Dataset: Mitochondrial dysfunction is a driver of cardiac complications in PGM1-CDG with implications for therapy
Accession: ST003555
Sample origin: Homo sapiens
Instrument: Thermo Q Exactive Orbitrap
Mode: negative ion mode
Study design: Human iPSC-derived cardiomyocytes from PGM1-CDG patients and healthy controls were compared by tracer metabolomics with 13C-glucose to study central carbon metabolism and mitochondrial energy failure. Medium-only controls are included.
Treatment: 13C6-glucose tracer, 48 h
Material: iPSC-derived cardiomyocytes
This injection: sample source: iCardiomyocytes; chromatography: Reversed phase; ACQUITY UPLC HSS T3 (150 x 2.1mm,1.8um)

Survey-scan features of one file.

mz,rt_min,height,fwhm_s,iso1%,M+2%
186.887,8.60,1.9e6,5,-,-
188.884,8.60,1.2e6,33,-,-
72.943,8.61,8.0e6,3,-,-
132.946,8.61,3.9e6,10,-,-
168.832,8.62,8.1e5,28,-,-
218.090,8.63,1.2e6,31,-,-
136.892,8.64,1.6e7,6,-,-
186.887,8.66,1.9e6,12,-,-
98.967,8.68,7.6e5,37,-,-
132.946,8.69,5.8e6,5,-,-
216.093,8.69,1.8e6,31,-,-
146.028,8.70,1.2e6,13,-,-
72.943,8.73,1.2e7,12,-,-
245.043,8.74,6.1e6,5,6,-
164.838,8.74,1.4e6,28,-,-
163.841,8.75,8.8e6,9,-,-
165.837,8.75,8.4e6,5,-,-
135.895,8.75,7.4e6,13,-,-
180.860,8.75,5.2e5,31,-,-
214.114,8.77,6.1e5,31,-,-
132.946,8.79,1.4e7,6,-,-
70.946,8.79,1.2e7,7,-,-
191.861,8.79,5.0e5,16,-,-
327.233,8.79,4.4e5,28,21,59
197.808,8.80,1.3e7,13,-,-
195.811,8.80,1.0e7,13,-,-
199.805,8.80,6.2e6,12,-,-
78.959,8.80,5.9e6,7,-,-
176.936,8.80,4.6e6,3,-,-
308.098,8.80,1.9e6,5,12,-
225.841,8.81,1.9e6,18,-,-
189.864,8.81,1.4e6,17,-,-
259.022,8.82,5.7e6,10,6,2
227.838,8.82,1.3e6,16,-,-
356.999,8.83,1.9e6,15,8,-
399.948,8.83,1.4e6,26,-,-
78.959,8.84,1.2e7,2,-,-
454.976,8.85,6.5e5,10,-,-
197.808,8.86,1.6e7,6,-,-
116.929,8.86,6.4e6,5,-,-
155.866,8.86,1.2e6,24,-,-
188.866,8.86,1.0e6,28,-,-
401.945,8.86,9.9e5,26,-,-
174.947,8.86,7.1e5,9,-,-
287.840,8.86,6.1e5,17,-,-
135.895,8.87,9.8e6,6,-,-
196.895,8.87,9.4e6,6,-,-
158.926,8.87,9.4e5,8,-,-
193.035,8.87,4.4e5,19,-,-
292.923,8.88,1.4e7,7,-,-
146.046,8.88,8.5e6,2,-,-
586.855,8.88,6.4e5,6,-,-
390.900,8.89,3.4e6,7,-,-
488.878,8.89,1.4e6,6,-,-
191.020,8.90,1.1e6,10,11,13
608.837,8.90,6.5e5,8,-,-
70.946,8.91,1.1e7,2,-,-
132.900,8.91,5.1e6,17,-,-
137.892,8.91,3.5e6,16,7,-
412.882,8.91,2.3e6,10,-,-
153.869,8.91,1.9e6,29,-,-
195.051,8.91,1.3e6,77,-,-
510.860,8.91,1.2e6,8,-,-
138.890,8.91,8.5e5,17,-,-
326.064,8.91,7.5e5,4,-,-
150.890,8.91,5.8e5,19,-,-
195.811,8.92,1.2e7,5,-,-
314.905,8.92,2.5e6,15,-,-
147.049,8.92,2.5e6,5,14,-
116.035,8.92,2.4e6,5,-,-
122.907,8.92,1.8e6,6,-,-
173.057,8.92,1.5e6,4,-,-
98.025,8.92,1.2e6,6,-,-
140.918,8.92,1.1e6,6,-,-
182.023,8.92,8.8e5,5,-,-
160.842,8.92,8.3e5,21,-,-
162.839,8.92,7.1e5,20,-,-
176.894,8.92,6.7e5,5,-,-
244.023,8.92,5.4e5,3,-,-
238.796,8.93,5.5e5,9,-,-
224.843,8.93,5.0e5,26,-,-
378.109,8.95,4.4e5,5,-,-
128.035,8.96,7.3e6,5,-,-
259.022,8.96,3.9e6,26,-,-
119.035,8.97,3.9e6,4,-,-
256.160,8.98,8.2e6,6,14,62
74.940,8.98,4.3e6,9,-,-
260.154,8.98,8.0e5,6,14,-
144.035,8.98,7.7e5,6,-,-
253.101,8.98,5.3e5,6,-,-
200.098,8.99,1.5e7,10,9,67
89.025,8.99,4.9e6,2,-,-
204.092,8.99,1.7e6,25,9,-
418.229,8.99,6.1e5,6,20,109
364.163,8.99,5.2e5,5,-,-
255.098,9.00,5.0e5,6,-,-
146.032,9.00,4.8e5,6,-,-
195.811,9.01,9.1e6,5,-,-
228.804,9.01,1.1e6,9,-,-
125.001,9.01,3.2e6,2,-,-
